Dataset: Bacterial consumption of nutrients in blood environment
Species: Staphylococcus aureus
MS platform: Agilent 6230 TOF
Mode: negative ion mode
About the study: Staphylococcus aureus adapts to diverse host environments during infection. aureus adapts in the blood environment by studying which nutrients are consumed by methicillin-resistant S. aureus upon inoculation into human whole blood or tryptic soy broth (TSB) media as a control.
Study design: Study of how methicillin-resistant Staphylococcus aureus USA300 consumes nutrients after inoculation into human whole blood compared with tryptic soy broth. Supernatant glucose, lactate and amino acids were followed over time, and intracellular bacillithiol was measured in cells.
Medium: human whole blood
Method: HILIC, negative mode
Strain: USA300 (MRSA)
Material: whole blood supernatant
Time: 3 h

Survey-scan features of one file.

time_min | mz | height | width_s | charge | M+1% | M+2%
11.85 | 205.965 | 7.4e3 | 24 | - | - | -
11.85 | 192.973 | 6.4e3 | 18 | - | - | -
11.86 | 186.973 | 2.8e4 | 73 | - | - | -
11.86 | 215.020 | 2.7e4 | 130 | - | - | -
11.86 | 286.032 | 7.4e3 | 9 | - | - | -
11.86 | 545.154 | 6.4e3 | 11 | - | - | -
11.88 | 339.216 | 1.6e4 | 10 | - | - | -
11.88 | 375.140 | 1.5e4 | 17 | - | - | -
11.88 | 295.044 | 1.3e4 | 24 | - | - | -
11.88 | 224.995 | 1.2e4 | 17 | - | - | -
11.88 | 178.948 | 8.0e3 | 16 | - | - | -
11.88 | 304.055 | 8.0e3 | 6 | - | - | -
11.88 | 168.076 | 7.5e3 | 8 | - | - | -
11.88 | 298.050 | 7.0e3 | 14 | - | - | -
11.88 | 605.431 | 6.4e3 | 14 | - | - | -
11.90 | 191.102 | 2.8e4 | 14 | - | - | -
11.90 | 159.064 | 1.9e4 | 20 | - | - | -
11.90 | 449.159 | 1.6e4 | 14 | 1 | 21 | -
11.90 | 172.950 | 1.6e4 | 20 | - | - | -
11.90 | 365.036 | 1.4e4 | 18 | - | - | -
11.90 | 256.954 | 1.4e4 | 37 | - | - | -
11.90 | 288.948 | 1.3e4 | 12 | - | - | -
11.90 | 243.083 | 1.3e4 | 9 | - | - | -
11.90 | 229.057 | 1.1e4 | 13 | - | - | -
11.90 | 481.269 | 1.1e4 | 12 | - | - | -
11.90 | 475.237 | 1.1e4 | 11 | - | - | -
11.90 | 1038.008 | 8.7e3 | 20 | - | - | -
11.90 | 348.904 | 7.7e3 | 27 | - | - | -
11.90 | 553.018 | 6.9e3 | 15 | - | - | -
11.90 | 636.984 | 6.6e3 | 6 | - | - | -
11.90 | 66.000 | 6.4e3 | 44 | - | - | -
11.91 | 89.024 | 2.2e4 | 39 | - | - | -
11.91 | 220.956 | 2.1e4 | 24 | - | - | -
11.91 | 417.048 | 2.1e4 | 15 | 1 | 18 | -
11.91 | 205.050 | 1.4e4 | 13 | - | - | -
11.91 | 485.033 | 1.2e4 | 15 | - | - | -
11.91 | 296.978 | 1.1e4 | 19 | - | - | -
11.91 | 433.020 | 9.8e3 | 15 | - | - | -
11.91 | 501.007 | 9.2e3 | 14 | - | - | -
11.91 | 568.999 | 8.6e3 | 13 | - | - | -
11.91 | 271.954 | 8.5e3 | 17 | - | - | -
11.91 | 224.948 | 8.5e3 | 22 | - | - | -
11.91 | 585.132 | 6.7e3 | 13 | - | - | -
11.93 | 145.044 | 3.2e4 | 19 | - | - | -
11.93 | 274.948 | 2.4e4 | 33 | 1 | 18 | -
11.93 | 286.952 | 2.2e4 | 18 | - | - | -
11.93 | 297.151 | 1.7e4 | 87 | - | - | -
11.93 | 222.955 | 1.4e4 | 27 | - | - | -
11.93 | 479.016 | 8.5e3 | 10 | - | - | -
11.93 | 459.217 | 6.7e3 | 50 | - | - | -
11.93 | 490.982 | 6.5e3 | 6 | - | - | -
11.93 | 374.906 | 6.5e3 | 16 | - | - | -
11.95 | 318.116 | 2.4e4 | 37 | 1 | 22 | -
11.95 | 255.107 | 1.9e4 | 5 | - | - | -
11.95 | 176.949 | 1.0e4 | 20 | - | - | -
11.95 | 411.029 | 9.4e3 | 10 | - | - | -
11.95 | 292.937 | 7.9e3 | 15 | - | - | -
11.95 | 219.960 | 7.2e3 | 15 | - | - | -
11.95 | 225.094 | 6.1e3 | 7 | - | - | -
11.95 | 251.095 | 6.1e3 | 8 | - | - | -
11.96 | 112.040 | 3.0e4 | 38 | - | - | -
11.96 | 124.990 | 1.8e4 | 77 | - | - | -
11.96 | 226.046 | 1.2e4 | 14 | - | - | -
11.96 | 259.076 | 9.7e3 | 9 | - | - | -
11.96 | 275.049 | 9.6e3 | 10 | - | - | -
11.96 | 273.952 | 8.2e3 | 25 | - | - | -
11.96 | 494.991 | 6.5e3 | 16 | - | - | -
11.98 | 216.935 | 3.2e4 | 8 | - | - | -
11.98 | 157.009 | 1.1e4 | 19 | - | - | -
11.98 | 517.255 | 8.8e3 | 21 | - | - | -
11.98 | 240.092 | 8.7e3 | 13 | - | - | -
11.98 | 92.928 | 6.7e3 | 25 | - | - | -
12.00 | 135.970 | 3.5e4 | 147 | - | - | -
12.00 | 103.976 | 2.6e4 | 12 | - | - | -
12.01 | 153.973 | 2.3e4 | 15 | - | - | -
12.01 | 134.948 | 2.0e4 | 10 | - | - | -
12.01 | 294.952 | 1.5e4 | 7 | - | - | -
12.01 | 1021.628 | 1.1e4 | 7 | - | - | -
12.01 | 300.922 | 8.8e3 | 12 | - | - | -
12.01 | 394.892 | 7.6e3 | 27 | - | - | -
12.01 | 150.947 | 6.5e3 | 27 | - | - | -
12.01 | 162.946 | 6.2e3 | 12 | - | - | -
12.01 | 157.974 | 6.1e3 | 14 | - | - | -
12.03 | 121.944 | 1.4e4 | 11 | - | - | -
12.03 | 286.945 | 9.3e3 | 4 | - | - | -
12.03 | 326.910 | 9.2e3 | 13 | - | - | -
12.03 | 292.940 | 8.0e3 | 7 | - | - | -
12.03 | 318.915 | 7.4e3 | 7 | - | - | -
12.03 | 514.891 | 6.8e3 | 192 | - | - | -
12.03 | 398.909 | 6.6e3 | 9 | - | - | -
12.05 | 63.984 | 8.9e3 | 70 | - | - | -
12.06 | 258.926 | 1.8e4 | 17 | - | - | -
12.06 | 495.302 | 1.7e4 | 11 | 1 | 39 | 41
12.06 | 240.943 | 1.4e4 | 6 | - | - | -
12.06 | 175.968 | 9.3e3 | 7 | - | - | -
12.06 | 522.321 | 7.1e3 | 9 | - | - | -
12.08 | 284.929 | 2.0e4 | 11 | - | - | -
12.08 | 128.967 | 2.0e4 | 19 | - | - | -
12.08 | 294.948 | 1.3e4 | 6 | - | - | -
12.08 | 330.923 | 9.1e3 | 14 | - | - | -
12.08 | 238.941 | 9.0e3 | 10 | - | - | -
12.08 | 508.867 | 8.2e3 | 51 | - | - | -
12.10 | 164.835 | 3.2e4 | 7 | - | - | -
12.10 | 215.013 | 1.5e4 | 14 | - | - | -
12.10 | 340.941 | 6.9e3 | 16 | - | - | -
12.10 | 456.860 | 6.6e3 | 24 | - | - | -
12.10 | 324.926 | 6.5e3 | 10 | - | - | -
12.10 | 528.861 | 6.3e3 | 56 | - | - | -
12.11 | 160.975 | 2.5e4 | 45 | - | - | -
12.11 | 126.880 | 2.2e4 | 8 | - | - | -
12.11 | 171.867 | 1.5e4 | 5 | - | - | -
12.11 | 169.873 | 1.4e4 | 7 | - | - | -
12.11 | 128.877 | 1.4e4 | 9 | - | - | -
12.11 | 320.887 | 1.1e4 | 9 | - | - | -
12.11 | 179.900 | 1.0e4 | 9 | - | - | -
12.11 | 388.879 | 8.5e3 | 31 | - | - | -
12.11 | 197.884 | 8.5e3 | 9 | - | - | -
12.11 | 189.931 | 8.4e3 | 14 | - | - | -
12.11 | 238.859 | 6.6e3 | 9 | - | - | -
12.11 | 362.873 | 6.3e3 | 11 | - | - | -
12.13 | 272.957 | 3.0e4 | 30 | - | - | -
12.13 | 356.920 | 2.3e4 | 67 | - | - | -
12.13 | 187.860 | 9.1e3 | 9 | - | - | -
12.13 | 470.900 | 7.1e3 | 25 | - | - | -
12.15 | 175.962 | 1.8e4 | 9 | - | - | -
12.15 | 294.884 | 1.3e4 | 38 | - | - | -
12.15 | 191.941 | 6.8e3 | 15 | - | - | -
12.16 | 278.909 | 1.1e4 | 33 | - | - | -
12.16 | 420.892 | 1.0e4 | 41 | - | - | -
12.16 | 192.924 | 8.8e3 | 9 | - | - | -
12.16 | 518.838 | 8.2e3 | 47 | - | - | -
12.16 | 176.955 | 7.7e3 | 11 | - | - | -
12.18 | 190.889 | 1.7e4 | 9 | - | - | -
12.18 | 435.874 | 7.2e3 | 36 | - | - | -
12.18 | 195.855 | 6.3e3 | 27 | - | - | -
12.20 | 171.834 | 2.3e4 | 27 | - | - | -
12.20 | 262.933 | 1.3e4 | 35 | - | - | -
12.20 | 522.852 | 1.1e4 | 35 | - | - | -
12.21 | 159.979 | 2.7e4 | 37 | - | - | -
12.21 | 392.893 | 1.4e4 | 36 | - | - | -
12.21 | 720.790 | 6.8e3 | 42 | - | - | -
12.21 | 506.863 | 6.7e3 | 18 | - | - | -
12.21 | 574.844 | 6.1e3 | 32 | - | - | -
12.23 | 402.914 | 1.5e4 | 33 | 1 | 38 | 51
12.23 | 273.959 | 1.2e4 | 29 | - | - | -
12.23 | 166.923 | 9.3e3 | 39 | - | - | -
12.23 | 132.919 | 8.3e3 | 6 | - | - | -
12.23 | 658.824 | 6.1e3 | 12 | - | - | -
12.25 | 486.878 | 1.9e4 | 44 | 1 | 31 | -
12.25 | 419.895 | 1.1e4 | 34 | - | - | -
12.25 | 636.819 | 7.1e3 | 29 | - | - | -
12.25 | 549.850 | 6.2e3 | 32 | - | - | -
12.26 | 460.878 | 9.3e3 | 43 | - | - | -
12.26 | 199.850 | 6.4e3 | 12 | - | - | -
12.28 | 408.872 | 1.5e4 | 31 | - | - | -
12.28 | 1021.641 | 1.1e4 | 8 | - | - | -
12.28 | 532.870 | 9.0e3 | 31 | - | - | -
12.28 | 330.918 | 6.1e3 | 6 | - | - | -
12.30 | 144.920 | 2.1e4 | 14 | - | - | -
12.30 | 590.836 | 1.2e4 | 40 | - | - | -
12.31 | 176.826 | 3.5e4 | 25 | - | - | -
12.31 | 476.859 | 1.2e4 | 60 | - | - | -
12.31 | 554.858 | 8.3e3 | 43 | - | - | -
12.31 | 586.823 | 7.1e3 | 54 | - | - | -
12.31 | 134.945 | 6.3e3 | 13 | - | - | -
12.31 | 550.848 | 6.2e3 | 23 | - | - | -
12.33 | 632.816 | 1.6e4 | 38 | - | - | -
12.35 | 538.832 | 1.3e4 | 39 | 1 | 27 | -
12.35 | 306.926 | 1.2e4 | 16 | - | - | -
12.36 | 694.789 | 1.1e4 | 33 | - | - | -
12.36 | 668.791 | 9.3e3 | 40 | 1 | 34 | 45
12.36 | 736.773 | 8.1e3 | 40 | - | - | -
12.36 | 700.800 | 8.0e3 | 39 | - | - | -
12.36 | 438.867 | 6.5e3 | 34 | - | - | -
12.36 | 231.950 | 6.2e3 | 8 | - | - | -
12.36 | 357.928 | 6.1e3 | 7 | - | - | -
12.38 | 548.850 | 1.9e4 | 34 | - | - | -
12.38 | 606.817 | 1.5e4 | 38 | - | - | -
12.38 | 652.807 | 9.0e3 | 41 | - | - | -
12.40 | 564.829 | 2.2e4 | 33 | 1 | 20 | -
12.40 | 324.759 | 8.7e3 | 7 | - | - | -
12.40 | 1037.994 | 7.9e3 | 21 | - | - | -
12.40 | 678.807 | 7.9e3 | 44 | - | - | -
12.40 | 302.876 | 7.3e3 | 9 | - | - | -
12.40 | 110.982 | 6.6e3 | 7 | - | - | -
12.40 | 622.808 | 6.3e3 | 42 | - | - | -
12.40 | 252.843 | 6.2e3 | 23 | - | - | -
12.40 | 824.744 | 6.1e3 | 26 | - | - | -
12.41 | 188.892 | 3.6e4 | 13 | - | - | -
12.41 | 190.892 | 2.8e4 | 8 | - | - | -
12.41 | 502.858 | 2.8e4 | 39 | 1 | 17 | 18
12.41 | 140.866 | 2.4e4 | 25 | - | - | -
12.41 | 192.889 | 1.9e4 | 17 | - | - | -
12.41 | 248.849 | 1.8e4 | 7 | - | - | -
12.41 | 246.851 | 1.6e4 | 29 | - | - | -
12.41 | 250.847 | 1.4e4 | 23 | - | - | -
12.41 | 258.929 | 1.3e4 | 7 | - | - | -
12.41 | 326.755 | 1.0e4 | 7 | - | - | -
12.41 | 148.898 | 8.8e3 | 10 | - | - | -
12.41 | 328.880 | 8.5e3 | 9 | - | - | -
12.41 | 318.851 | 6.5e3 | 8 | - | - | -
12.43 | 198.922 | 1.0e4 | 12 | - | - | -
12.43 | 186.855 | 1.0e4 | 26 | - | - | -
12.43 | 146.901 | 9.6e3 | 18 | - | - | -
12.43 | 762.772 | 7.5e3 | 38 | - | - | -
12.43 | 648.798 | 7.4e3 | 57 | - | - | -
12.43 | 200.919 | 6.7e3 | 10 | - | - | -
12.45 | 436.871 | 6.3e3 | 38 | - | - | -
12.46 | 616.836 | 1.4e4 | 39 | - | - | -
12.50 | 332.915 | 7.4e3 | 9 | - | - | -
12.53 | 132.943 | 9.2e3 | 6 | - | - | -
12.55 | 1037.985 | 7.0e3 | 6 | - | - | -
12.56 | 570.844 | 1.2e4 | 57 | - | - | -
12.58 | 386.896 | 1.4e4 | 41 | - | - | -
12.58 | 144.920 | 1.1e4 | 7 | - | - | -
12.58 | 674.801 | 8.6e3 | 55 | - | - | -
12.58 | 320.887 | 6.5e3 | 5 | - | - | -
12.60 | 175.959 | 1.9e4 | 53 | - | - | -
12.60 | 1021.588 | 1.0e4 | 7 | - | - | -
12.60 | 111.862 | 7.8e3 | 10 | - | - | -
12.60 | 316.923 | 7.4e3 | 13 | - | - | -
12.61 | 516.851 | 8.0e3 | 28 | - | - | -
12.63 | 182.977 | 8.9e3 | 13 | - | - | -
12.65 | 370.916 | 6.6e3 | 15 | - | - | -
12.66 | 656.878 | 1.2e4 | 103 | - | - | -
12.66 | 294.943 | 6.8e3 | 15 | - | - | -
12.66 | 658.817 | 6.6e3 | 55 | - | - | -
12.68 | 272.949 | 1.4e4 | 6 | - | - | -
12.68 | 542.846 | 6.9e3 | 20 | - | - | -
12.70 | 388.887 | 9.9e3 | 14 | - | - | -
12.70 | 638.822 | 7.1e3 | 42 | - | - | -
12.70 | 538.839 | 6.5e3 | 16 | - | - | -
12.71 | 136.986 | 1.4e4 | 19 | - | - | -
12.73 | 440.886 | 1.3e4 | 64 | - | - | -
12.73 | 412.892 | 1.3e4 | 44 | - | - | -
12.75 | 110.984 | 1.7e4 | 25 | - | - | -
12.75 | 184.949 | 1.1e4 | 33 | - | - | -
12.75 | 346.905 | 1.1e4 | 41 | - | - | -
12.75 | 544.844 | 1.0e4 | 60 | - | - | -
12.75 | 283.938 | 8.6e3 | 37 | - | - | -
12.75 | 84.985 | 6.1e3 | 22 | - | - | -
12.76 | 258.939 | 1.7e4 | 22 | - | - | -
12.76 | 612.828 | 8.3e3 | 34 | - | - | -
12.76 | 550.854 | 6.8e3 | 19 | - | - | -
12.78 | 220.961 | 2.0e4 | 40 | - | - | -
12.78 | 102.957 | 1.7e4 | 10 | - | - | -
12.80 | 228.977 | 3.0e4 | 19 | - | - | -
12.80 | 186.964 | 1.2e4 | 31 | - | - | -
12.80 | 268.938 | 1.1e4 | 44 | - | - | -
12.80 | 291.942 | 9.8e3 | 27 | - | - | -
12.80 | 246.945 | 8.2e3 | 13 | - | - | -
12.80 | 196.957 | 7.6e3 | 18 | - | - | -
12.80 | 370.910 | 6.7e3 | 14 | - | - | -
12.81 | 190.954 | 2.2e4 | 20 | - | - | -
12.81 | 378.138 | 1.2e4 | 8 | - | - | -
12.81 | 262.946 | 9.8e3 | 13 | - | - | -
12.81 | 398.899 | 6.7e3 | 12 | - | - | -
12.83 | 306.935 | 3.1e4 | 38 | - | - | -
12.83 | 334.920 | 2.0e4 | 49 | - | - | -
12.83 | 162.961 | 1.6e4 | 27 | - | - | -
12.83 | 205.957 | 1.3e4 | 29 | - | - | -
12.83 | 414.888 | 1.1e4 | 38 | - | - | -
12.83 | 362.919 | 9.1e3 | 12 | - | - | -
12.83 | 360.913 | 9.0e3 | 45 | - | - | -
12.85 | 350.922 | 1.3e4 | 33 | - | - | -
12.85 | 189.960 | 1.1e4 | 21 | - | - | -
12.85 | 168.955 | 1.0e4 | 14 | - | - | -
12.85 | 402.896 | 1.0e4 | 32 | - | - | -
12.85 | 388.896 | 9.8e3 | 23 | - | - | -
12.85 | 396.907 | 7.1e3 | 29 | - | - | -
12.85 | 492.859 | 6.2e3 | 30 | - | - | -
12.86 | 248.848 | 7.9e3 | 17 | - | - | -
12.86 | 246.939 | 6.7e3 | 12 | - | - | -
12.86 | 296.941 | 6.2e3 | 11 | - | - | -
12.88 | 292.937 | 2.2e4 | 34 | - | - | -
12.90 | 424.895 | 7.9e3 | 28 | - | - | -
12.90 | 382.896 | 7.2e3 | 16 | - | - | -
12.90 | 428.878 | 6.5e3 | 27 | - | - | -
12.90 | 554.841 | 6.3e3 | 10 | - | - | -
12.90 | 354.969 | 6.2e3 | 19 | - | - | -
12.91 | 410.892 | 9.0e3 | 59 | - | - | -
12.91 | 1037.977 | 7.3e3 | 8 | - | - | -
12.91 | 548.836 | 6.2e3 | 13 | - | - | -
12.95 | 171.834 | 1.3e4 | 21 | - | - | -
12.96 | 340.925 | 1.5e4 | 69 | - | - | -
12.96 | 262.941 | 9.1e3 | 10 | - | - | -
12.96 | 342.924 | 8.9e3 | 11 | - | - | -
12.96 | 508.856 | 6.3e3 | 13 | - | - | -
12.98 | 249.954 | 2.3e4 | 16 | - | - | -
12.98 | 308.933 | 1.8e4 | 40 | - | - | -
12.98 | 164.835 | 1.6e4 | 21 | - | - | -
12.98 | 362.907 | 8.6e3 | 6 | - | - | -
12.98 | 239.943 | 8.6e3 | 30 | - | - | -
12.98 | 286.944 | 8.5e3 | 7 | - | - | -
13.00 | 324.927 | 1.8e4 | 44 | - | - | -
13.00 | 408.888 | 7.7e3 | 30 | - | - | -
13.00 | 398.894 | 6.7e3 | 23 | - | - | -
13.01 | 250.946 | 3.1e4 | 38 | - | - | -
13.01 | 460.872 | 8.1e3 | 23 | - | - | -
13.01 | 544.837 | 8.0e3 | 82 | - | - | -
13.01 | 456.868 | 6.6e3 | 62 | - | - | -
13.03 | 314.925 | 3.2e4 | 40 | 1 | 19 | -
13.03 | 318.920 | 1.1e4 | 52 | - | - | -
13.03 | 424.887 | 6.8e3 | 49 | - | - | -
13.05 | 326.919 | 1.1e4 | 35 | - | - | -
13.05 | 358.921 | 1.0e4 | 53 | - | - | -
13.05 | 400.902 | 8.6e3 | 89 | - | - | -
13.05 | 376.905 | 7.7e3 | 25 | - | - | -
13.05 | 374.910 | 7.2e3 | 21 | - | - | -
13.05 | 213.018 | 6.9e3 | 13 | - | - | -
13.05 | 398.889 | 6.3e3 | 6 | - | - | -
13.06 | 316.928 | 3.0e4 | 38 | - | - | -
13.06 | 460.869 | 7.3e3 | 38 | - | - | -
13.06 | 223.949 | 6.5e3 | 27 | - | - | -
13.08 | 224.944 | 1.6e4 | 36 | - | - | -
13.08 | 342.927 | 1.1e4 | 17 | - | - | -
13.08 | 362.912 | 8.1e3 | 10 | - | - | -
13.10 | 1037.993 | 8.5e3 | 9 | - | - | -
13.10 | 299.932 | 7.4e3 | 39 | - | - | -
13.11 | 300.922 | 2.4e4 | 57 | 1 | 18 | 35
13.11 | 416.901 | 8.0e3 | 20 | - | - | -
13.11 | 196.953 | 6.9e3 | 17 | - | - | -
13.11 | 216.015 | 6.3e3 | 11 | - | - | -
13.11 | 368.897 | 6.1e3 | 11 | - | - | -
13.15 | 258.929 | 8.0e3 | 9 | - | - | -
13.15 | 402.891 | 7.8e3 | 7 | - | - | -
13.16 | 144.923 | 2.7e4 | 116 | - | - | -
13.16 | 212.964 | 2.2e4 | 133 | - | - | -
13.16 | 157.975 | 9.2e3 | 12 | - | - | -
13.16 | 392.895 | 7.8e3 | 13 | - | - | -
13.20 | 374.907 | 7.0e3 | 19 | - | - | -
13.21 | 90.126 | 1.6e4 | 7 | - | - | -
13.21 | 262.928 | 7.2e3 | 9 | - | - | -
13.25 | 213.016 | 8.8e3 | 11 | - | - | -
13.26 | 550.840 | 7.0e3 | 35 | - | - | -
13.28 | 418.886 | 6.6e3 | 11 | - | - | -
13.30 | 394.894 | 8.7e3 | 64 | - | - | -
13.30 | 388.888 | 7.7e3 | 12 | - | - | -
13.31 | 283.003 | 1.3e4 | 55 | - | - | -
13.31 | 196.949 | 9.0e3 | 28 | - | - | -
13.33 | 198.965 | 7.8e3 | 36 | - | - | -
13.33 | 398.894 | 7.1e3 | 10 | - | - | -
13.33 | 110.999 | 7.0e3 | 40 | - | - | -
13.33 | 350.922 | 6.6e3 | 46 | - | - | -
13.33 | 456.861 | 6.4e3 | 94 | - | - | -
13.33 | 255.950 | 6.4e3 | 6 | - | - | -
13.35 | 1021.636 | 1.2e4 | 15 | - | - | -
13.36 | 211.969 | 1.3e4 | 115 | - | - | -
13.36 | 1038.008 | 8.9e3 | 13 | - | - | -
13.36 | 392.893 | 7.8e3 | 12 | - | - | -
13.36 | 430.868 | 6.3e3 | 22 | - | - | -
13.38 | 232.935 | 1.5e4 | 4 | - | - | -
13.38 | 326.912 | 9.8e3 | 76 | - | - | -
13.38 | 464.848 | 6.1e3 | 18 | - | - | -
13.40 | 474.858 | 7.4e3 | 27 | - | - | -
13.41 | 90.129 | 1.7e4 | 24 | - | - | -
13.43 | 262.924 | 6.8e3 | 14 | - | - | -
13.45 | 209.972 | 1.8e4 | 162 | - | - | -
13.48 | 240.945 | 1.1e4 | 42 | - | - | -
13.48 | 368.898 | 6.2e3 | 6 | - | - | -
13.48 | 550.853 | 6.1e3 | 8 | - | - | -
13.50 | 408.893 | 8.8e3 | 42 | - | - | -
13.50 | 205.958 | 6.5e3 | 11 | - | - | -
13.51 | 206.965 | 9.2e3 | 37 | - | - | -
13.51 | 362.913 | 7.9e3 | 21 | - | - | -
13.51 | 1023.572 | 6.1e3 | 11 | - | - | -
13.53 | 178.956 | 1.6e4 | 17 | - | - | -
13.53 | 296.957 | 7.7e3 | 19 | - | - | -
13.55 | 416.896 | 6.4e3 | 4 | - | - | -
13.56 | 171.064 | 7.0e3 | 65 | - | - | -
13.56 | 234.914 | 6.2e3 | 31 | - | - | -
13.56 | 281.938 | 6.1e3 | 41 | - | - | -
13.60 | 90.132 | 1.7e4 | 20 | - | - | -
13.60 | 550.845 | 6.6e3 | 13 | - | - | -
13.60 | 186.969 | 6.2e3 | 5 | - | - | -
13.61 | 1037.990 | 9.9e3 | 13 | - | - | -
13.61 | 368.896 | 9.3e3 | 9 | - | - | -
13.61 | 446.894 | 6.9e3 | 22 | - | - | -
13.63 | 255.955 | 8.0e3 | 11 | - | - | -
13.63 | 436.876 | 6.2e3 | 76 | - | - | -
13.66 | 258.926 | 7.7e3 | 55 | - | - | -
13.68 | 374.907 | 6.9e3 | 37 | - | - | -
13.68 | 398.894 | 6.6e3 | 30 | - | - | -
13.70 | 196.949 | 1.0e4 | 83 | - | - | -
13.70 | 474.858 | 7.1e3 | 33 | - | - | -
13.73 | 232.930 | 1.5e4 | 22 | - | - | -
13.73 | 1022.573 | 9.3e3 | 12 | 1 | 63 | -
13.75 | 111.865 | 1.4e4 | 14 | - | - | -
13.76 | 392.892 | 7.5e3 | 26 | - | - | -
13.76 | 235.949 | 7.0e3 | 30 | - | - | -
13.76 | 186.962 | 6.6e3 | 7 | - | - | -
13.78 | 1037.987 | 1.1e4 | 5 | - | - | -
13.80 | 178.954 | 1.4e4 | 22 | - | - | -
13.80 | 137.004 | 1.1e4 | 134 | - | - | -
13.81 | 410.888 | 7.3e3 | 25 | - | - | -
13.81 | 136.867 | 6.5e3 | 7 | - | - | -
13.81 | 430.865 | 6.5e3 | 70 | - | - | -
13.81 | 558.820 | 6.3e3 | 86 | - | - | -
13.81 | 466.874 | 6.1e3 | 45 | - | - | -
13.83 | 250.954 | 1.0e4 | 26 | - | - | -
